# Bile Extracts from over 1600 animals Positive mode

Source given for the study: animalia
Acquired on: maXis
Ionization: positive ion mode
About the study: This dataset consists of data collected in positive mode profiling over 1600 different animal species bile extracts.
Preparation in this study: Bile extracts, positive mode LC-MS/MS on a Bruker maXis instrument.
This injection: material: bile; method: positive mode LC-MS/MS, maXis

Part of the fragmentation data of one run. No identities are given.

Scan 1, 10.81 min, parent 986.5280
782.5696 : 1000, 783.5819 : 587, 723.5013 : 445, 146.9824 : 432, 599.5035 : 243
784.5782 : 163, 724.4959 : 155, 783.4885 : 118, 723.4288 : 117, 600.5131 : 109
782.4523 : 104, 778.5460 : 87, 226.9480 : 78, 577.4876 : 76, 808.5933 : 75
577.5328 : 68, 147.9852 : 67, 851.5573 : 66, 421.2252 : 65, 749.5156 : 65
783.4211 : 64, 780.5408 : 61, 779.5072 : 61, 625.5148 : 59, 805.5472 : 56
850.5369 : 53, 723.3891 : 50, 984.7039 : 49, 578.5473 : 49, 441.2305 : 46
804.5222 : 45, 596.4788 : 42, 778.4739 : 41, 809.6219 : 40, 599.4105 : 39
595.4904 : 38

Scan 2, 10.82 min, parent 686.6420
686.6404 : 1000, 616.5641 : 306, 617.5577 : 197, 359.0356 : 159, 225.0469 : 156
167.0556 : 114, 299.0652 : 95, 429.0988 : 67, 225.0244 : 67, 355.0653 : 67
360.0172 : 66, 361.0493 : 66, 421.1115 : 65, 303.0141 : 61, 421.2360 : 61
618.5770 : 58, 616.4822 : 53, 158.9652 : 53, 227.0384 : 52, 321.1212 : 52
146.9871 : 50, 240.1007 : 50, 430.0729 : 49

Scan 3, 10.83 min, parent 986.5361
782.5689 : 1000, 146.9816 : 374, 783.5699 : 349, 723.4974 : 270, 784.5760 : 142
778.5410 : 139, 724.5038 : 137, 599.4973 : 134, 600.5058 : 113, 421.2421 : 63
780.5621 : 55, 226.9563 : 55, 783.4597 : 52, 783.4213 : 50, 723.3984 : 47
577.5265 : 45, 601.4862 : 45, 578.5211 : 44, 723.3416 : 42, 808.5826 : 40
779.5283 : 39, 782.3435 : 38, 780.4908 : 36, 721.4846 : 34, 850.5464 : 29
851.5659 : 29, 599.3953 : 29, 595.4539 : 29, 809.5834 : 28, 785.5828 : 28
526.3448 : 26, 725.4745 : 25, 227.9561 : 24, 421.1734 : 24, 441.2459 : 24
597.3969 : 24

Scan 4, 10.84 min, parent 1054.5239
782.5634 : 1000, 783.5821 : 438, 146.9793 : 329, 723.4948 : 243, 599.5060 : 192
778.5250 : 167, 724.4833 : 155, 808.5867 : 128, 780.5516 : 111, 784.5570 : 92
850.5493 : 85, 226.9561 : 80, 600.4968 : 69, 784.5009 : 65, 783.4612 : 64
779.5862 : 62, 421.2054 : 61, 783.3781 : 59, 719.4453 : 55, 809.5972 : 55
596.4417 : 55, 785.5399 : 53, 916.4744 : 53, 421.2337 : 53, 577.5125 : 49
778.4065 : 47, 749.4932 : 45, 779.5394 : 44, 720.4672 : 43, 782.4045 : 40
448.9739 : 40, 724.4329 : 40, 804.5137 : 39, 846.5905 : 39, 782.3664 : 39
740.5074 : 38

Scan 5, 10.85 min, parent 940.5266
146.9802 : 1000, 804.5518 : 725, 808.5819 : 616, 749.5184 : 536, 625.5141 : 466
808.5332 : 400, 805.5675 : 375, 621.4843 : 369, 745.4768 : 273, 809.5703 : 195
746.4850 : 185, 622.4965 : 181, 226.9379 : 180, 806.5508 : 167, 226.9564 : 160
603.5222 : 154, 868.6687 : 135, 747.5049 : 101, 869.6997 : 99, 599.4513 : 92
808.3708 : 91, 805.4978 : 88, 750.5099 : 83, 746.4398 : 83, 783.5850 : 76
599.4942 : 69, 184.0811 : 65, 625.4193 : 65, 748.4967 : 65, 626.5312 : 63
270.9790 : 62, 749.3778 : 62, 782.5581 : 62, 870.7157 : 61, 421.2014 : 59
668.5931 : 58

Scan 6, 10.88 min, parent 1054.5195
782.5644 : 1000, 783.5740 : 285, 146.9837 : 265, 599.5046 : 255, 723.4771 : 166
784.5690 : 147, 724.5085 : 122, 723.4161 : 99, 778.5460 : 95, 226.9516 : 88
804.5474 : 79, 780.5421 : 68, 782.4498 : 66, 779.5338 : 65, 784.5126 : 62
745.4796 : 61, 851.5757 : 56, 808.5565 : 50, 421.2010 : 47, 809.5204 : 47
809.5902 : 44, 554.9026 : 43, 804.5073 : 40, 542.9421 : 38, 808.4412 : 38
600.4637 : 38, 852.5180 : 38, 773.4892 : 37, 851.5323 : 36, 874.5734 : 36
625.5197 : 36, 796.6035 : 35

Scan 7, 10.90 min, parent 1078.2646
808.5754 : 1000, 1078.2721 : 891, 809.5905 : 437, 804.5521 : 274, 805.5435 : 241
749.4938 : 181, 355.0710 : 154, 146.9770 : 134, 808.4331 : 123, 782.5494 : 114
226.9529 : 110, 356.0699 : 97, 810.5758 : 89, 805.4636 : 84, 371.0871 : 81
745.4913 : 79, 876.5830 : 79, 299.0594 : 79, 783.5742 : 78, 603.5201 : 72
806.5319 : 69, 625.5133 : 67, 226.9203 : 67, 357.0575 : 66, 621.4824 : 64
749.3851 : 61, 809.4800 : 60, 804.4308 : 58, 164.9938 : 57, 810.5223 : 57
430.0811 : 56, 746.5051 : 54, 782.4997 : 54, 808.3632 : 53, 372.0944 : 53
828.5771 : 53

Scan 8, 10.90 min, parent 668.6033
311.2911 : 1000, 312.2994 : 345, 666.6268 : 171, 226.9381 : 84, 421.2228 : 62
300.2914 : 55, 600.5627 : 52, 264.2783 : 49, 265.2654 : 46, 283.2724 : 46
313.2815 : 46, 300.2549 : 44, 282.2840 : 42, 107.9636 : 42, 134.9953 : 40
227.9514 : 38

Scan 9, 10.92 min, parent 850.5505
782.5684 : 1000, 146.9803 : 876, 723.4940 : 569, 783.5649 : 481, 599.4991 : 475
724.4994 : 247, 600.5012 : 199, 577.5066 : 167, 784.5729 : 147, 578.5171 : 115
599.4346 : 112, 164.9920 : 88, 601.5035 : 71, 782.4332 : 69, 780.5391 : 64
725.5024 : 61, 779.5258 : 51, 184.0741 : 45, 265.2493 : 40, 239.2309 : 38
778.5318 : 37, 721.4655 : 35, 597.4685 : 34, 724.4107 : 31, 577.4109 : 31
719.4705 : 31, 596.4453 : 30, 146.9165 : 29, 158.9666 : 28, 781.5478 : 27
782.3408 : 26, 147.9845 : 25, 725.4261 : 24, 779.4846 : 23, 782.2927 : 22
723.2444 : 22

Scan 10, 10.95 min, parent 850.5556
782.5654 : 1000, 146.9819 : 885, 599.5011 : 582, 783.5711 : 567, 723.4963 : 495
577.5197 : 293, 600.5064 : 237, 724.4997 : 186, 784.5691 : 168, 578.5194 : 96
164.9930 : 95, 784.5078 : 93, 601.5090 : 68, 778.5246 : 62, 725.4815 : 59
595.4704 : 54, 780.5468 : 48, 147.9862 : 48, 782.3492 : 42, 158.9679 : 39
239.2379 : 39, 721.4847 : 34, 597.4783 : 31, 720.4761 : 29, 779.5004 : 29
467.2432 : 29, 226.9445 : 28, 645.4976 : 28, 671.5233 : 28, 526.3208 : 28
783.4230 : 27, 782.3045 : 26, 723.3204 : 24, 601.4602 : 24, 719.4929 : 24
780.4872 : 24

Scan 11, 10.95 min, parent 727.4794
727.4814 : 1000, 662.6003 : 207, 184.0751 : 133, 685.4597 : 124, 685.4252 : 123
686.4265 : 102, 656.5923 : 84, 662.5598 : 68, 663.5770 : 66, 135.0066 : 64
184.0462 : 63, 685.3780 : 59, 164.0066 : 57, 421.2263 : 53, 657.6073 : 46
318.9735 : 43, 660.6077 : 43, 226.9526 : 42, 162.0633 : 41

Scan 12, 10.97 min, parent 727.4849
727.4885 : 1000, 657.5809 : 251, 184.0722 : 230, 656.6039 : 229, 662.6075 : 168
685.4410 : 139, 657.6221 : 123, 686.4379 : 114, 660.5996 : 73, 663.6144 : 72
656.5119 : 57, 421.2464 : 53, 687.4475 : 48, 221.0512 : 46, 343.2468 : 45
328.2331 : 43, 658.6076 : 43, 150.0445 : 43, 160.0336 : 42, 322.9705 : 42
440.2021 : 41, 520.3687 : 38, 387.2728 : 38

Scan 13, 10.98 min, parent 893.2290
893.2198 : 1000, 226.9530 : 370, 146.9818 : 329, 158.9636 : 312, 828.5256 : 180
645.4781 : 165, 756.5520 : 141, 808.5876 : 137, 697.4870 : 119, 891.2041 : 104
698.4908 : 103, 769.4851 : 95, 573.4860 : 94, 301.1502 : 88, 441.2399 : 88
756.5082 : 86, 782.5583 : 86, 805.5496 : 81, 783.5768 : 79, 656.5885 : 73
829.5167 : 70, 809.5746 : 63, 891.2852 : 62, 756.3879 : 59, 824.5622 : 59
574.4620 : 58, 625.5204 : 57, 619.5779 : 56, 822.4886 : 56, 695.3688 : 54
142.9302 : 53, 149.0987 : 53, 749.4752 : 52, 823.5687 : 52, 825.5648 : 52
551.4877 : 51

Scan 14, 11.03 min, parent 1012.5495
808.5803 : 1000, 809.5920 : 563, 146.9814 : 330, 749.5024 : 276, 804.5634 : 221
805.5577 : 203, 808.4451 : 167, 625.5093 : 161, 421.2316 : 147, 750.5074 : 147
745.4771 : 144, 782.5636 : 139, 804.4813 : 118, 603.5344 : 98, 810.5399 : 94
626.5201 : 86, 810.5827 : 85, 158.9701 : 81, 806.5555 : 79, 377.2032 : 69
226.9331 : 68, 226.9602 : 65, 750.4271 : 65, 876.5016 : 55, 604.5423 : 50
751.4872 : 47, 621.4870 : 45, 876.5666 : 45, 622.3903 : 45, 829.5134 : 45
622.4731 : 43, 600.5122 : 43, 627.5247 : 40, 270.9732 : 40, 599.5101 : 39
778.5230 : 38

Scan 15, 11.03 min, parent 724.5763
656.5916 : 1000, 657.5960 : 494, 685.4399 : 112, 656.4799 : 103, 421.2374 : 85
658.6155 : 84, 658.5460 : 61, 721.6219 : 45, 322.1283 : 42, 656.3403 : 40
327.2506 : 36, 686.4186 : 35, 685.3472 : 33, 97.0985 : 31

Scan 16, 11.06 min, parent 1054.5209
421.2308 : 1000, 782.5675 : 846, 783.5718 : 489, 422.2417 : 244, 850.5532 : 185
784.5935 : 106, 851.5685 : 96, 226.9496 : 92, 808.5685 : 78, 723.4933 : 70
723.4525 : 70, 778.5178 : 66, 778.5577 : 64, 782.4381 : 64, 780.5700 : 64
782.3484 : 63, 919.5502 : 63, 422.1869 : 62, 779.5057 : 62, 226.9146 : 60
783.4765 : 57, 918.5537 : 54, 804.5637 : 51, 362.9119 : 48, 423.2482 : 47
779.5471 : 47, 854.5728 : 46, 846.4967 : 46, 146.9797 : 43, 370.9068 : 43
785.5840 : 43, 656.5980 : 42, 808.6301 : 40, 915.5381 : 39, 749.5242 : 39
804.5182 : 38

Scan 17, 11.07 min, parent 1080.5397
808.5778 : 1000, 809.6009 : 348, 421.2386 : 314, 810.5856 : 279, 808.5161 : 267
805.5360 : 247, 226.9530 : 216, 804.5639 : 200, 625.5147 : 181, 782.5632 : 174
749.5082 : 164, 806.5610 : 156, 599.4981 : 123, 804.5120 : 118, 626.5167 : 112
809.4570 : 110, 778.5141 : 96, 808.4376 : 93, 806.4890 : 92, 876.5659 : 89
750.5096 : 78, 745.4897 : 75, 146.9880 : 71, 746.4856 : 66, 421.1844 : 64
783.5588 : 64, 769.4905 : 61, 876.4534 : 61, 380.1931 : 59, 783.5108 : 59
768.5319 : 58, 810.5053 : 58, 811.5598 : 57, 850.5547 : 56, 422.1988 : 55
747.4821 : 51

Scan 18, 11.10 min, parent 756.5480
184.0721 : 1000, 299.0614 : 911, 359.0257 : 543, 167.0538 : 408, 239.0932 : 386
225.0414 : 278, 415.0344 : 261, 355.0672 : 260, 300.0603 : 203, 429.0843 : 164
360.0259 : 137, 503.1045 : 124, 344.9742 : 123, 281.0491 : 110, 301.0562 : 79
146.9819 : 76, 416.0352 : 72, 356.0653 : 70, 240.0932 : 64, 361.0290 : 62
285.0048 : 58, 149.0424 : 58, 341.0144 : 55, 430.0865 : 50, 221.0852 : 46
226.0438 : 45, 241.0927 : 43, 373.0812 : 42, 168.0531 : 42, 295.1011 : 39
298.9875 : 36, 239.0506 : 35, 418.9946 : 32, 223.0625 : 31, 573.4799 : 31
417.0099 : 30

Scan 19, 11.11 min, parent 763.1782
763.1788 : 1000, 184.0729 : 959, 299.0618 : 172, 300.0595 : 105, 167.0570 : 103
359.0262 : 100, 301.0590 : 96, 239.0947 : 83, 361.0244 : 65, 185.0760 : 58
225.0416 : 51, 360.0264 : 50, 240.0950 : 38, 417.0278 : 37, 415.0336 : 36
355.0688 : 35, 169.0538 : 33, 357.0678 : 33, 356.0724 : 32, 416.0353 : 31
241.0916 : 31, 431.0850 : 30, 168.0573 : 28, 302.0517 : 27, 226.0422 : 27
344.9798 : 23, 430.0840 : 23, 362.0323 : 21, 285.0093 : 21, 149.0455 : 20
227.0401 : 20, 760.5811 : 20, 505.1071 : 19, 125.0018 : 17, 186.0777 : 16
283.0446 : 16

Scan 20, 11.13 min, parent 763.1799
763.1795 : 1000, 184.0735 : 674, 299.0613 : 153, 167.0559 : 85, 300.0637 : 83
301.0615 : 74, 239.0947 : 63, 361.0257 : 60, 360.0302 : 56, 359.0285 : 54
225.0437 : 53, 185.0748 : 51, 417.0352 : 39, 240.0946 : 36, 241.0926 : 33
416.0330 : 28, 168.0572 : 27, 355.0696 : 27, 302.0566 : 27, 357.0661 : 27
356.0710 : 27, 149.0453 : 26, 415.0373 : 24, 431.0822 : 21, 226.0436 : 21
429.0840 : 20, 344.9788 : 20, 505.1071 : 19, 430.0885 : 19, 760.5848 : 18
362.0258 : 17, 346.9744 : 15, 281.0494 : 15, 169.0537 : 15, 285.0077 : 15
358.0668 : 14

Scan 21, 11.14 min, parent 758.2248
184.0731 : 1000, 299.0612 : 776, 359.0285 : 495, 167.0563 : 380, 239.0952 : 371
355.0699 : 234, 225.0428 : 225, 415.0371 : 219, 300.0626 : 217, 429.0891 : 194
360.0268 : 151, 301.0588 : 136, 281.0526 : 109, 361.0278 : 93, 503.1071 : 93
344.9764 : 93, 240.0958 : 88, 356.0723 : 76, 416.0352 : 75, 149.0447 : 74
430.0909 : 69, 285.0091 : 66, 417.0350 : 59, 221.0843 : 58, 226.0448 : 56
185.0760 : 53, 341.0217 : 51, 504.1045 : 49, 168.0570 : 48, 357.0660 : 48
505.1052 : 45, 223.0630 : 43, 431.0881 : 42, 241.0961 : 35, 295.1007 : 34
373.0796 : 32

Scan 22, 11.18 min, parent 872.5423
146.9821 : 1000, 808.5842 : 957, 804.5444 : 439, 625.5094 : 405, 621.4840 : 327
749.5181 : 320, 745.4733 : 289, 132.0987 : 214, 603.5302 : 204, 805.5545 : 177
806.5770 : 144, 809.5849 : 143, 226.9505 : 130, 623.5052 : 127, 746.4908 : 122
746.4586 : 116, 622.4926 : 107, 626.5300 : 100, 599.5032 : 100, 600.5174 : 95
804.4456 : 82, 747.4813 : 79, 599.4379 : 78, 808.4363 : 74, 603.4716 : 71
869.6902 : 62, 465.2471 : 59, 807.5671 : 57, 808.3621 : 56, 746.3983 : 55
146.9366 : 54, 804.3809 : 53, 147.9909 : 49, 806.5150 : 49, 805.4618 : 47
524.3044 : 46

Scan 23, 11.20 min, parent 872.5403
146.9807 : 1000, 808.5863 : 762, 625.5144 : 495, 804.5533 : 432, 749.5081 : 411
621.4863 : 260, 745.4836 : 231, 622.4849 : 188, 805.5556 : 180, 599.5019 : 138
603.5284 : 125, 809.5839 : 123, 226.9486 : 114, 749.4335 : 102, 746.4790 : 101
806.5589 : 101, 132.1007 : 100, 626.5106 : 86, 621.4121 : 86, 747.4823 : 83
164.9921 : 56, 604.5336 : 54, 750.5121 : 51, 623.4923 : 51, 749.3843 : 50
270.9774 : 49, 625.3765 : 48, 746.4070 : 47, 600.5250 : 46, 805.4666 : 42
467.2543 : 41, 599.4582 : 40, 802.5292 : 39, 782.5794 : 38, 804.3738 : 37
806.3904 : 35

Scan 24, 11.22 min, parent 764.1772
184.0719 : 1000, 764.1786 : 496, 185.0734 : 89, 299.0612 : 75, 301.0558 : 68
167.0518 : 65, 300.0588 : 60, 361.0217 : 49, 239.0956 : 48, 360.0287 : 35
417.0333 : 33, 359.0265 : 33, 302.0582 : 32, 240.0971 : 27, 241.0931 : 26
225.0412 : 25, 186.0739 : 23, 415.0309 : 23, 169.0528 : 22, 226.9486 : 21
761.5790 : 20, 125.0017 : 20, 357.0640 : 20, 146.9789 : 18, 356.0599 : 18
168.0507 : 17, 355.0685 : 17, 283.0456 : 16, 416.0303 : 16, 362.0186 : 16
421.2207 : 16, 346.9739 : 15, 303.0522 : 14, 418.0320 : 13, 432.0757 : 11
363.0212 : 11

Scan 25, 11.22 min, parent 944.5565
808.5824 : 1000, 146.9813 : 560, 809.5909 : 531, 749.5113 : 489, 625.5173 : 342
941.2272 : 290, 942.2151 : 277, 750.5151 : 183, 626.5195 : 172, 804.5402 : 155
746.4797 : 115, 603.5192 : 111, 805.5486 : 108, 809.4951 : 103, 810.5913 : 98
621.4810 : 78, 810.5477 : 74, 810.4619 : 72, 599.5078 : 68, 745.4468 : 65
751.5171 : 62, 808.4305 : 53, 604.5168 : 52, 627.4657 : 49, 526.2955 : 47
226.9566 : 43, 782.5515 : 38, 467.2156 : 37, 525.3221 : 37, 147.9868 : 36
604.5560 : 36, 465.2321 : 35, 809.4307 : 35, 623.4908 : 35, 748.4702 : 34
876.5856 : 34

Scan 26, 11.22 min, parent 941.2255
808.5760 : 1000, 146.9822 : 651, 941.2226 : 589, 804.5551 : 430, 749.5030 : 388
805.5521 : 354, 625.5091 : 316, 809.5790 : 299, 621.4876 : 237, 745.4787 : 196
808.4835 : 150, 622.4818 : 136, 603.5149 : 134, 745.4408 : 121, 782.5797 : 91
626.5133 : 91, 810.5876 : 91, 746.4719 : 83, 750.5333 : 81, 226.9520 : 76
750.4676 : 75, 723.4940 : 73, 749.4216 : 72, 806.5504 : 70, 623.5038 : 67
783.5656 : 64, 804.4111 : 63, 749.3809 : 59, 599.5006 : 55, 808.3975 : 54
778.5279 : 53, 465.2349 : 52, 270.9757 : 51, 599.4512 : 50, 809.4723 : 48
807.5576 : 44

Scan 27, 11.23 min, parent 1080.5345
808.5807 : 1000, 809.5959 : 413, 146.9838 : 299, 749.5118 : 298, 804.5328 : 227
750.5115 : 215, 810.6057 : 209, 782.5607 : 166, 751.5200 : 148, 226.9513 : 138
625.5070 : 126, 805.5455 : 105, 806.5460 : 85, 810.4766 : 84, 621.4650 : 81
599.4998 : 75, 876.5789 : 74, 877.5789 : 69, 783.5542 : 66, 749.4390 : 65
784.5663 : 62, 783.5019 : 61, 621.5002 : 60, 146.9571 : 59, 723.4792 : 54
829.5635 : 54, 745.4726 : 53, 808.3881 : 49, 421.2314 : 48, 746.4435 : 46
809.4760 : 46, 265.2592 : 45, 362.9173 : 45, 813.5926 : 45, 873.5652 : 43
577.5182 : 42

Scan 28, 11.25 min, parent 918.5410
782.5672 : 1000, 146.9821 : 473, 599.4962 : 419, 723.4904 : 412, 783.5713 : 395
784.5735 : 184, 724.5009 : 143, 600.5026 : 125, 577.5056 : 107, 779.5521 : 74
778.5040 : 67, 164.9864 : 63, 780.5504 : 61, 723.3709 : 56, 595.4733 : 45
467.2508 : 45, 783.4726 : 42, 719.4625 : 39, 597.4814 : 37, 621.4673 : 36
783.4250 : 32, 601.4958 : 31, 781.5591 : 30, 265.2493 : 30, 578.5265 : 30
596.4801 : 30, 725.4622 : 29, 785.6028 : 28, 725.5237 : 28, 625.5055 : 27
723.3188 : 27, 626.5445 : 26, 809.5928 : 25, 769.4863 : 23, 783.3452 : 22
808.5783 : 22

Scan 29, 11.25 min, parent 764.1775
184.0725 : 1000, 764.1758 : 191, 185.0771 : 114, 299.0617 : 34, 301.0584 : 31
186.0778 : 31, 239.0865 : 27, 361.0220 : 25, 421.2339 : 23, 300.0609 : 21
125.0021 : 20, 760.5831 : 18, 169.0522 : 18, 167.0586 : 15, 360.0243 : 14
225.0397 : 14, 185.0383 : 13, 240.1002 : 13, 355.0615 : 12, 417.0407 : 12
168.0594 : 11, 505.1120 : 10, 226.0484 : 10

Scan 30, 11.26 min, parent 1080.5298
808.5770 : 1000, 809.5886 : 642, 804.5580 : 304, 749.5063 : 255, 782.5546 : 213
146.9785 : 203, 783.5520 : 170, 809.5089 : 163, 625.5184 : 146, 806.5659 : 137
805.5681 : 126, 805.5427 : 123, 810.5945 : 120, 723.4927 : 99, 226.9511 : 90
746.5040 : 84, 421.2345 : 84, 751.5184 : 84, 750.4730 : 83, 810.5004 : 77
808.4292 : 76, 778.5327 : 75, 876.5735 : 74, 621.4857 : 71, 745.4909 : 70
603.5303 : 67, 622.4972 : 62, 626.5572 : 61, 746.4730 : 61, 782.4357 : 61
873.5283 : 59, 877.5556 : 59, 626.4921 : 57, 421.2086 : 56, 158.9631 : 56
805.4711 : 56

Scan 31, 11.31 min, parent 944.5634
808.5842 : 1000, 146.9824 : 593, 749.5154 : 436, 809.5875 : 422, 625.5201 : 404
626.5065 : 205, 750.5068 : 139, 804.5487 : 124, 810.6078 : 103, 805.5442 : 102
603.5389 : 78, 621.4722 : 76, 810.5674 : 75, 622.4994 : 73, 746.4664 : 70
941.2285 : 66, 750.4470 : 62, 625.3835 : 61, 627.5131 : 61, 747.4942 : 59
782.5596 : 55, 603.4982 : 54, 226.9577 : 53, 600.5141 : 52, 745.4749 : 52
158.9652 : 49, 808.3962 : 49, 752.5250 : 48, 806.5635 : 43, 751.5202 : 42
146.9445 : 36, 604.5408 : 35, 810.4377 : 35, 626.4360 : 35, 942.2223 : 34
807.5712 : 33

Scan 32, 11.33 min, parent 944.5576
808.5847 : 1000, 146.9821 : 868, 809.5922 : 431, 749.5038 : 368, 625.5167 : 346
750.5095 : 261, 810.5960 : 189, 626.5121 : 160, 805.5547 : 155, 603.5292 : 135
804.5506 : 121, 806.5510 : 117, 810.5188 : 109, 226.9482 : 106, 622.4850 : 93
621.4950 : 82, 782.5698 : 79, 807.5539 : 65, 164.9936 : 62, 621.4600 : 60
746.4858 : 58, 808.3931 : 55, 604.5292 : 55, 627.5201 : 54, 623.5127 : 51
745.4922 : 51, 808.3405 : 50, 526.3232 : 49, 783.5599 : 49, 751.5070 : 48
805.4658 : 45, 752.5179 : 45, 942.2154 : 45, 600.4902 : 44, 745.3658 : 43
809.4571 : 41

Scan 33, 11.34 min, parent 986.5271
782.5697 : 1000, 783.5726 : 603, 146.9799 : 432, 723.4945 : 431, 784.5740 : 239
724.5027 : 171, 599.5014 : 169, 600.5095 : 122, 782.4412 : 111, 850.5526 : 98
808.5710 : 95, 779.5522 : 90, 778.5471 : 84, 577.5292 : 80, 721.4797 : 80
725.5033 : 79, 164.9863 : 73, 467.2428 : 72, 851.5506 : 67, 782.3682 : 65
599.4465 : 62, 595.4520 : 61, 780.5060 : 59, 780.5523 : 55, 421.2224 : 53
596.4721 : 51, 749.5125 : 51, 783.4287 : 50, 578.5221 : 48, 785.5779 : 44
574.4578 : 41, 850.4099 : 41, 356.0602 : 39, 784.4205 : 36, 809.5891 : 36
719.4711 : 35

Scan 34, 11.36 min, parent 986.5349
782.5742 : 1000, 783.5648 : 549, 146.9804 : 392, 723.4991 : 326, 724.4963 : 191
599.4920 : 188, 778.5223 : 143, 784.5605 : 142, 782.4325 : 108, 577.4940 : 86
809.5812 : 81, 724.4385 : 79, 600.5172 : 76, 600.4617 : 74, 808.6048 : 73
725.4911 : 66, 421.2357 : 59, 782.3759 : 54, 785.5682 : 54, 723.3948 : 53
804.4944 : 53, 850.5200 : 50, 596.4554 : 49, 164.9968 : 47, 781.5543 : 46
850.5703 : 46, 595.4708 : 45, 808.5469 : 45, 578.4872 : 43, 779.5089 : 43
779.5436 : 41, 804.5635 : 39, 795.4781 : 38, 723.3450 : 36, 721.4752 : 35
147.9852 : 34

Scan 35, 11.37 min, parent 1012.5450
808.5829 : 1000, 809.5843 : 419, 146.9805 : 336, 749.5080 : 292, 804.5656 : 174
625.5186 : 167, 810.5861 : 166, 750.5166 : 156, 805.5350 : 128, 782.5738 : 97
626.5225 : 92, 810.5494 : 84, 745.4772 : 74, 270.9773 : 59, 876.5669 : 57
622.5061 : 56, 626.4145 : 52, 876.6039 : 51, 603.5324 : 51, 751.4906 : 47
806.5283 : 47, 604.5114 : 46, 621.4958 : 44, 810.4974 : 43, 421.2291 : 42
749.3932 : 41, 164.9937 : 40, 147.9853 : 39, 723.5167 : 39, 807.5652 : 39
599.5021 : 38, 783.5707 : 37, 422.2266 : 35, 420.8744 : 33, 645.5162 : 33
876.4140 : 33

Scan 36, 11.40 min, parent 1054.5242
782.5725 : 1000, 783.5718 : 524, 146.9833 : 412, 599.4935 : 251, 723.5040 : 216
724.4902 : 188, 780.5488 : 187, 782.4650 : 154, 784.5853 : 141, 600.5177 : 114
421.2417 : 110, 719.4725 : 107, 808.5692 : 94, 146.9626 : 83, 851.5760 : 82
809.5681 : 80, 809.6100 : 79, 725.5082 : 79, 783.4346 : 73, 804.4478 : 71
779.5127 : 71, 600.4724 : 68, 778.5170 : 65, 785.5769 : 65, 810.5780 : 61
782.4152 : 61, 850.5530 : 57, 158.9558 : 55, 785.5260 : 52, 745.4707 : 51
721.4749 : 49, 828.5429 : 49, 749.4859 : 47, 804.5533 : 47, 577.5458 : 46
754.5518 : 46

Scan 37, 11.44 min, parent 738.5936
670.6041 : 1000, 671.6071 : 504, 672.6077 : 124, 671.5066 : 71, 670.4726 : 68
184.0671 : 43, 146.9833 : 30, 672.5328 : 19, 185.0775 : 18, 185.0444 : 16
670.3056 : 15, 673.6130 : 15, 421.2321 : 15, 421.1834 : 13, 158.9591 : 12
681.3720 : 12

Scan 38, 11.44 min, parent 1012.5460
226.9502 : 1000, 808.5837 : 541, 146.9809 : 344, 158.9649 : 331, 809.5845 : 280
749.5038 : 230, 804.5647 : 142, 810.5931 : 127, 782.5745 : 112, 670.6160 : 108
750.5044 : 102, 625.4925 : 99, 805.5502 : 87, 626.5170 : 78, 808.4354 : 69
670.5364 : 64, 294.9296 : 62, 877.5623 : 53, 227.9539 : 53, 627.4977 : 46
623.4954 : 46, 745.4980 : 45, 749.4043 : 43, 671.6027 : 43, 362.9254 : 40
467.2549 : 40, 366.1453 : 37, 622.4669 : 37, 751.5143 : 35, 164.9788 : 34
321.1437 : 34, 723.4822 : 33, 808.3832 : 33, 783.5563 : 32, 876.5630 : 32
365.1234 : 31

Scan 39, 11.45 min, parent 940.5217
226.9499 : 1000, 808.5796 : 359, 146.9815 : 336, 804.5526 : 261, 670.5928 : 218
749.5182 : 173, 158.9629 : 172, 625.5065 : 167, 294.9383 : 119, 805.5314 : 108
621.4827 : 107, 745.4691 : 105, 809.5777 : 96, 808.4822 : 85, 599.4748 : 83
622.4833 : 66, 746.4548 : 56, 621.4202 : 54, 670.5167 : 54, 671.6000 : 47
782.5816 : 46, 184.0713 : 42, 623.5101 : 42, 750.5258 : 42, 164.9913 : 41
599.5160 : 41, 749.4110 : 38, 804.3937 : 34, 723.4940 : 34, 600.4869 : 33
808.4112 : 33, 806.5455 : 32, 165.1482 : 30, 603.5263 : 29, 625.4422 : 28
227.9520 : 26

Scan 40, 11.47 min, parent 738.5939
670.6056 : 1000, 671.6134 : 484, 672.6142 : 107, 184.0729 : 35, 673.5811 : 13
670.3399 : 10
